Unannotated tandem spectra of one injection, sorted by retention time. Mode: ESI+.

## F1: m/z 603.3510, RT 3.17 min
strong (>30%): 288.1653 380.2284
medium (5-30%): 147.0722 204.1026 378.2531 381.2280 382.2355 422.2411 603.3521
weak (<5%): 134.9963 143.0821 185.0910 185.1370 203.0910 210.1235 285.1721 288.1321 289.1694 306.1142 352.2158 354.0352 375.7097 511.2821 512.2897 518.2964 560.3534 567.2765 585.3404

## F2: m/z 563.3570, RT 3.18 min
strong (>30%): 91.0588 105.0703 119.0879 121.0691 129.0719 131.0890 136.1178 143.0895 145.1031 155.0915 160.0811 161.0902 167.0879 171.1214 174.0974 175.1156 181.1063 182.1192 188.1115 193.1008 195.1234 207.1211 212.1172 214.1254 223.1530 251.1561 260.1362 272.1399

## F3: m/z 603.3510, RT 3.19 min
strong (>30%): 380.2257
medium (5-30%): 204.1074 208.0977 234.1223 288.1665 289.1691 330.1772 381.2335 382.2232 395.1866 422.2351 511.2924 585.3575 603.3567
weak (<5%): 105.0776 129.0754 135.0905 149.0546 150.0756 160.1262 166.0916 195.1196 209.1404 227.1388 331.1706 422.2687 494.2843 512.2634

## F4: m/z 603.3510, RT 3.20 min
strong (>30%): 380.2279
medium (5-30%): 204.1067 237.0960 288.1647 289.1603 378.2475 381.2291 422.2447 511.2740 585.3428 603.3445
weak (<5%): 105.0713 120.0483 165.1146 186.1028 187.0582 205.1103 216.0909 216.1087 286.1836 293.1407 330.1700 333.9914 373.1620 379.2329 382.2320 439.2552 441.2491

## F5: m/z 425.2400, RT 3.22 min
strong (>30%): 259.1003 425.2404
medium (5-30%): 163.0797 205.0901 224.1132 259.1342 313.1845
weak (<5%): 92.0231 119.0860 124.0556 147.0445 149.0574 157.1037 199.0725 213.0877 217.1282 228.0742 231.1413 245.1587 260.0860 260.1036 260.1349 274.1608 300.1769 301.1906 311.3210 314.1953 407.2179

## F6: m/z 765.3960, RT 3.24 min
strong (>30%): 303.0761 485.3130 765.3982
medium (5-30%): 301.0608 304.0789 486.3138 487.3257
weak (<5%): 243.0524 285.0664 441.3218 488.3282 703.3869 721.4036 747.3702

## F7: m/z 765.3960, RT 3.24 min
strong (>30%): 303.0756 485.3116 765.3955
medium (5-30%): 301.0594 304.0776 486.3163 487.3257
weak (<5%): 105.0723 243.0541 441.3223 488.3287 703.4083 704.4031 721.4097 747.3741

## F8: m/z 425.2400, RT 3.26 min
strong (>30%): 259.1023 425.2389
medium (5-30%): 126.0612 149.0633 194.0914 205.0895 205.9814 214.0575 214.9718 217.1301 223.9552 231.1128 231.1419 241.0963 259.1357 260.1003 300.1717 313.2103 387.2403
weak (<5%): 112.0764 147.0479 163.0857 193.0833 213.0946 219.1138 300.1991 313.1825 321.0663

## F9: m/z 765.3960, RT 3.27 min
strong (>30%): 303.0758 485.3147 765.3948
medium (5-30%): 301.0600 304.0790 486.3134 487.3279 703.3924
weak (<5%): 105.0732 285.0639 305.0735 441.3227 721.4054 747.3859

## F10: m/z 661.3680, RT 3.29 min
strong (>30%): 661.3676
weak (<5%): 111.0446 156.0792 199.1039 215.0984 243.1268 259.1191 271.1576 331.1823 347.0945 419.2362 501.3098 557.3075

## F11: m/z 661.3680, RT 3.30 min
strong (>30%): 661.3676
weak (<5%): 155.0709 186.0903 198.0564 200.1068 214.1238 243.1214 287.1559 331.1875 347.0875 421.1300 501.3143 502.3150

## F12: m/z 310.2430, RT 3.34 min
strong (>30%): 209.8809 210.8831
medium (5-30%): 140.0523 167.0627 211.8804 213.0587 227.8916 228.8921 250.9084 268.9097
weak (<5%): 78.0350 93.0727 117.0719 155.0912 175.1618 185.0733 192.8842 212.8819 229.8543 229.8873 245.9052 246.8867 246.9023 256.1100 270.1321

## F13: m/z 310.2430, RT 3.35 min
strong (>30%): 209.8790 227.8876
medium (5-30%): 167.0634 168.0655 192.8681 210.8772 211.8739 229.8855
weak (<5%): 140.0553 175.0007 184.1094 185.0854 190.0027 193.8755 195.0609 228.8852 228.8955 232.0196 245.8972 268.9180

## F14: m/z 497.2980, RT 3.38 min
strong (>30%): 313.1787 497.2950
medium (5-30%): 72.0841 83.0645 86.0624 91.0584 112.9954 147.0438 147.1170 209.1259 222.1028 241.0811 298.1253 314.1945 329.9007 331.1587 341.1714 383.2726 390.0725 408.2467 409.2295 414.1424 424.2237 425.2297 461.2713 480.3023
weak (<5%): 285.1527 395.2194

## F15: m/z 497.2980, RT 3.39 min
strong (>30%): 145.0612 313.1857 331.1615 497.2970
medium (5-30%): 86.0585 114.0930 117.0695 136.0634 146.0713 147.0453 160.0766 192.1068 210.0912 221.1162 233.1281 236.1529 240.0706 245.1171 264.1616 293.0822 304.1988 314.1991 331.1919 332.1623 335.2259 375.0521 377.0785 407.2370

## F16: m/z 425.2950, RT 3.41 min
strong (>30%): 425.2943
medium (5-30%): 67.0583 87.0429 95.0920 117.0724 149.0251 178.0989 237.0066 238.1555 260.0938 273.1185 321.3411 325.1168 335.1400 341.0743 347.0229 347.8134 349.8212 351.8210 392.2170
weak (<5%): 77.0403 133.1027 134.0935 202.0808 226.9733 237.0768 259.1082 312.0290

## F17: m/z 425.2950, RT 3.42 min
strong (>30%): 149.0258 187.1452 425.2940
medium (5-30%): 141.9547 144.0847 157.0700 180.0815 193.0501 198.1128 201.0685 209.1053 223.9576 259.0946 266.0089 295.1975 300.0335 305.9714 313.0798 331.1160 336.2468 336.8846 341.0714 342.0596
weak (<5%): 99.0811 109.1100 132.0850 142.0739 152.0651

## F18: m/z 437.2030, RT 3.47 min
strong (>30%): 437.2045
medium (5-30%): 121.0961 122.1061 130.0711 143.0730 146.0612 156.1430 158.0677 165.0805 188.1100 199.0664 205.1690 206.0893 223.1602 224.1089 226.0901 230.0792 244.1534 248.0837 248.1457 267.1321 270.0720 289.8505 304.0144 311.1004 376.1048 388.1703 396.2115

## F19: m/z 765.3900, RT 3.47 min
strong (>30%): 303.0756
medium (5-30%): 226.1206 301.0603 304.0846 361.2180 423.2927 441.3184 443.3451 485.3082 486.3166 487.3258
weak (<5%): 133.0191 203.0534 243.0559 299.2664 304.1245 357.2412 392.2837 399.1902 412.1855 431.1795 443.3054 481.0612 486.2749 488.3292 705.4116 721.3940

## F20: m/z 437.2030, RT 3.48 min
strong (>30%): 437.1999
medium (5-30%): 81.0677 105.0723 115.0564 120.0841 126.0209 126.0945 146.0661 147.0718 148.0480 149.1024 150.0568 150.0994 151.9900 159.0813 162.1291 169.1232 203.0379 213.0424 234.1064 250.9821 262.0854 268.0004 268.0474 305.1347 315.1906 396.2501 400.1738

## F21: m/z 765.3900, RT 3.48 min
strong (>30%): 303.0758
medium (5-30%): 243.0523 301.0660 301.1796 304.0789 446.2243 485.3136 486.3216 487.3234 488.3311 721.3997 722.4219 765.3906
weak (<5%): 112.0754 165.0826 182.1210 214.1315 252.1389 279.1843 305.0780 405.2277 443.3356 485.3409 508.2628 577.3975 588.0170 666.4136 748.3772

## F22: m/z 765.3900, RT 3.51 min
strong (>30%): 303.0793
medium (5-30%): 143.0905 220.1101 239.1202 254.1348 265.2414 292.0830 299.2519 301.0642 303.2528 304.0718 351.1524 361.2203 441.3329 466.2782 472.0955 485.3066 486.3093 487.3281 488.3116 512.3950 601.3315 603.2359 677.6078 720.3268 722.4194
weak (<5%): 256.1404 486.2071

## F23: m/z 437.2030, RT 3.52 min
strong (>30%): 437.1976
medium (5-30%): 140.1446 210.1088 259.0992 270.0697 303.1140
weak (<5%): 108.0405 112.1092 115.0618 120.0917 131.0534 144.0802 148.0735 150.0494 151.0591 151.0685 151.9553 164.0887 164.1075 189.1020 204.1035 205.0974 219.0292 223.0494 298.9690 303.1355 344.0432 366.3158

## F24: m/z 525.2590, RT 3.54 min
strong (>30%): 407.2289
medium (5-30%): 70.0945 79.0565 105.0776 109.1036 131.0903 155.0870 168.0902 199.1450 213.0910 217.1240 241.0889 408.2334 425.7921
weak (<5%): 98.1032 115.0509 128.0636 146.1064 147.0864 156.0546 157.0724 161.0745 183.0955 211.1105 215.1846 298.9246 327.8346 426.2327

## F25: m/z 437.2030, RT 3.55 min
strong (>30%): 437.1973
medium (5-30%): 93.0741 103.0570 120.0814 136.0496 144.0641 146.0582 153.0690 161.0585 167.0983 172.1224 195.1024 221.0762 227.0667 244.0367 252.0017 253.1402 269.0985 278.2066 282.9565 301.0004 303.1103 305.0831 327.0592 341.0793 374.1979 395.8336 411.1219

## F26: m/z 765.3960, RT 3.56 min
strong (>30%): 303.0759 765.3926
medium (5-30%): 301.0592 304.0847 485.3211 487.3263
weak (<5%): 93.0730 119.0886 133.1058 169.0587 243.0500 442.3270 485.2914 503.3218 665.3811 703.4105 704.4056 721.4230 722.4259

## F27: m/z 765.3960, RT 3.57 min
strong (>30%): 303.0749 765.3973
medium (5-30%): 301.0609 485.3131 486.3170 487.3154
weak (<5%): 117.0743 131.0899 133.1041 197.1308 304.0765 488.3270 703.3901 721.3984 723.4201 747.3894

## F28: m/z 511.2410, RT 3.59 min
strong (>30%): 407.2287
medium (5-30%): 105.0738 117.0740 129.0735 155.0880 217.1226 241.0891 408.2295
weak (<5%): 79.0566 91.0557 93.0717 109.1053 115.0549 128.0676 133.1049 153.0753 165.0723 166.0783 183.0867

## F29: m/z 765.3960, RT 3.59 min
strong (>30%): 303.0751 765.3942
medium (5-30%): 301.0593 304.0760 485.3120 486.3153 487.3242
weak (<5%): 105.0722 119.0891 145.1066 146.0382 245.1387 314.1902 371.2418 441.3259 488.3343 503.3353 723.4204 747.4194

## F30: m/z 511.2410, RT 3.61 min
strong (>30%): 407.2284
medium (5-30%): 91.0588 105.0730 129.0776 217.1258 408.2323
weak (<5%): 128.0616 131.0892 133.1039 142.0824 154.0814 241.0757 241.0895 259.1300 409.2331

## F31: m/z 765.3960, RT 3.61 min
strong (>30%): 303.0742
medium (5-30%): 129.0718 301.0603 485.3127 486.3240 487.3196 721.4061 747.3662 765.3965
weak (<5%): 93.0635 128.0619 130.0722 134.1070 145.1081 157.1056 171.1301 235.1499 244.0536 302.0607 304.0841 441.1534 441.3116 451.2398 488.3310 503.3422 671.4337 723.4004 747.4216

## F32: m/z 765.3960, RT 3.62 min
strong (>30%): 303.0755
medium (5-30%): 223.1501 285.0672 301.0632 304.0817 441.3225 485.3145 486.3203 487.3265 501.3380 519.1826 765.3927
weak (<5%): 77.0416 93.0756 95.0535 105.0785 241.1926 371.2390 389.2537 418.0801 439.4247 488.3465 503.1754 665.4612 703.3740 704.3868 747.3954 763.4056

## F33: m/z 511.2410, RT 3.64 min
strong (>30%): 407.2274
medium (5-30%): 79.0571 91.0560 105.0735 114.0939 128.0672 129.0738 135.1206 165.0721 167.0901 171.1593 211.1421 241.0853 259.1292 301.1011 408.2248 408.2507 409.2362
weak (<5%): 89.0591 107.0523 136.0661 146.0584 178.0862 220.1438 245.0952 299.2699 482.3982 493.1147

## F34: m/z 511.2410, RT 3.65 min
strong (>30%): 407.2279 408.2307
medium (5-30%): 81.0755 85.1023 91.0557 105.0720 107.0554 107.0901 114.0903 114.0996 121.0569 130.0963 133.0670 137.0623 180.0714 183.0787 195.1141 199.1216 213.0940 217.1068 285.1128 299.2637 303.0893 306.0045 340.0880 346.1911 385.2156 387.2141

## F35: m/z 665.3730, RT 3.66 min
strong (>30%): 479.2903 485.3140 486.3042 487.3249
medium (5-30%): 73.0630 91.0486 105.0747 117.0731 119.0895 149.0710 164.1110 173.1344 201.0420 204.0743 239.1435 248.1109 389.2585 441.2944 441.3130 441.3231 441.3501 442.3231 455.1887 486.3390 487.5553 488.3294 546.3121 665.3698

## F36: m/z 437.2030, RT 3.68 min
strong (>30%): 437.1993
medium (5-30%): 303.1238
weak (<5%): 128.0741 130.0775 143.0749 143.0822 159.1207 162.0620 174.0173 174.0544 175.0770 179.0423 188.1510 198.0884 200.0819 229.0874 236.0056 250.0895 269.0977 276.1170 278.2183 283.1411 303.2556 304.1270 322.0306 353.2204 363.8413 377.1788

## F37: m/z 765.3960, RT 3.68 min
strong (>30%): 303.0750 765.4041
medium (5-30%): 105.0729 131.0830 178.1204 301.0638 441.3255 443.3175 485.3126 486.3237 487.3234
weak (<5%): 141.0229 169.1379 203.0068 203.0602 257.0660 302.0596 304.0761 425.1757 437.2136 488.2108 488.3145 705.4224 722.3997 748.3763

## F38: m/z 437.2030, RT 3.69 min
strong (>30%): 437.2023
medium (5-30%): 160.0744 303.1283
weak (<5%): 80.0495 91.0619 95.0918 98.1052 106.0448 130.0688 131.0883 133.1072 133.9845 141.0735 150.0959 156.1425 159.0443 166.9868 168.1125 182.0661 189.1242 199.9729 208.1489 223.1598 250.0914 251.1915 279.0945 318.1182 322.0302

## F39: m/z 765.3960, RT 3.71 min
strong (>30%): 303.0754 485.3092 765.3915
medium (5-30%): 116.0578 141.0201 203.0597 301.0687 302.0680 304.0813 441.3267 486.3167 488.3347 503.3212
weak (<5%): 105.0729 133.1090 134.1053 216.0661 243.0518 272.1515 282.1587 320.0153 358.1724 442.3110 460.2324 504.1929 604.3890 637.2105 660.8601

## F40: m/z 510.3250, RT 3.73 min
strong (>30%): 114.0952 299.2654
medium (5-30%): 81.0734 83.0891 85.1042 95.0889 109.1055 123.1221 243.2383 300.2687
weak (<5%): 69.0743 71.0892 96.0868 97.1053 111.1197 115.0960 137.1367 207.2168 244.2411 301.2717

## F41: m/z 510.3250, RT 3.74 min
strong (>30%): 114.0954 299.2651
medium (5-30%): 81.0739 83.0890 85.1061 95.0890 109.1048 123.1185 243.2414 300.2688
weak (<5%): 89.0620 97.1038 107.0915 111.1196 125.1364 137.1370 148.0647 244.2487

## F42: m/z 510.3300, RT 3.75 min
strong (>30%): 114.0946 299.2654
medium (5-30%): 69.0730 71.0897 81.0722 83.0893 85.1057 95.0891 97.1066 109.1053 123.1210 137.1353 243.2365 300.2690
weak (<5%): 59.9943 67.0613 79.0551 89.0652 96.0935 103.0804 111.1242 115.0981 125.1364 151.1551 341.1931

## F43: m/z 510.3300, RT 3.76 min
strong (>30%): 114.0947 299.2654
medium (5-30%): 81.0732 83.0871 85.1057 95.0889 97.1049 109.1056 123.1184 243.2400 300.2631
weak (<5%): 69.0759 71.0889 72.0891 82.0766 101.0580 103.0796 107.0873 111.1208 124.1508 135.1186 176.0492 212.2329 301.2729

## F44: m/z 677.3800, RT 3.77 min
strong (>30%): 515.3276 677.3845
medium (5-30%): 203.0563 365.1059 516.3339
weak (<5%): 114.0967 165.1083 180.1006 257.1402 298.1846 303.0773 315.1822 341.8952 347.1051 367.0273 389.2198 392.0323 421.1220 421.1598 459.3330 563.3363 587.3444 661.3992

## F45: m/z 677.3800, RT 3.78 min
strong (>30%): 515.3293 677.3810
medium (5-30%): 365.1164 516.3256
weak (<5%): 97.1042 133.0416 203.0590 215.0929 215.1079 246.1495 268.1375 304.1271 308.1752 326.9041 333.1566 336.1566 346.9209 362.1200 368.0359 381.2194 386.0560 393.2507 418.1935 421.2628 423.9969 467.8882 517.3181 555.2360

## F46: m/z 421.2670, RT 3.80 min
strong (>30%): 421.2672
medium (5-30%): 147.0476 149.0938 184.0405 200.0691 388.0696
weak (<5%): 98.0059 111.0514 133.0943 140.1067 145.0539 161.0870 196.9890 211.1488 222.9554 223.9584 249.0927 257.1437 262.9733 291.9697 293.9860 303.1627 306.2533 317.9920 347.8338 364.2211 389.0631 406.0679

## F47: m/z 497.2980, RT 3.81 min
strong (>30%): 236.1558 331.1575 497.3004
medium (5-30%): 81.0772 119.0499 121.0730 136.0690 136.1218 144.1121 162.1128 197.1462 217.1282 226.1920 230.2532 232.1007 243.1045 287.1278 331.1913 361.0753 364.2057 377.1329 407.2235 407.2447 408.2319 409.2434 410.2735 479.2873 482.2859

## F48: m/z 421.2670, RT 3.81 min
strong (>30%): 421.2647
medium (5-30%): 91.0568 95.0862 128.0694 139.1137 181.0530 184.0415 200.0721 201.0983 202.1326 226.9674 249.0845 252.9508 292.9853 310.1469 346.0161 381.7311
weak (<5%): 81.0694 120.0836 146.0802 163.0631 165.0760 223.9680 234.0145 273.1443 291.9810 388.0824 403.2549

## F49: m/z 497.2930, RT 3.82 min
strong (>30%): 236.1557 331.1589 409.2354 497.2962
medium (5-30%): 159.1196 213.0940 217.1257 223.1241 226.1686 230.2553 237.1537 243.1056 248.1238 273.1125 287.1325 291.1776 298.0709 324.1183 350.1453 364.1960 391.2224 407.2332 408.2276 410.2462 425.2448 461.8318 479.2795 480.2974

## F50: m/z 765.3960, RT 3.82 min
strong (>30%): 303.0765 485.3118
medium (5-30%): 301.0593 304.0800 441.3215 486.3111 487.3248 488.3378 765.3895
weak (<5%): 105.0715 107.0910 119.0936 131.0857 143.0888 145.1055 285.0718 305.0814 489.3306 491.2545 549.3082

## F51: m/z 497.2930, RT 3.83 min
strong (>30%): 131.0777 230.2531 236.1553 331.1619
medium (5-30%): 105.0704 110.0764 126.1004 144.1006 172.0783 204.0923 209.1722 209.2237 213.0948 217.1203 237.1633 242.2516 243.1056 261.1199 282.1701 284.0396 316.1430 332.1630 333.1729 373.2501 407.2053 407.2317 479.2914 480.1964

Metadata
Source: Bacillus velezensis and Gaeumannomyces graminis
MS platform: Xevo G2 Q-Tof
Preparation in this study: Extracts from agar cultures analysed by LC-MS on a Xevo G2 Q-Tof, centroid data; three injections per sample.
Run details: setting: interaction zone; treatment: co-culture with G. graminis
Dataset: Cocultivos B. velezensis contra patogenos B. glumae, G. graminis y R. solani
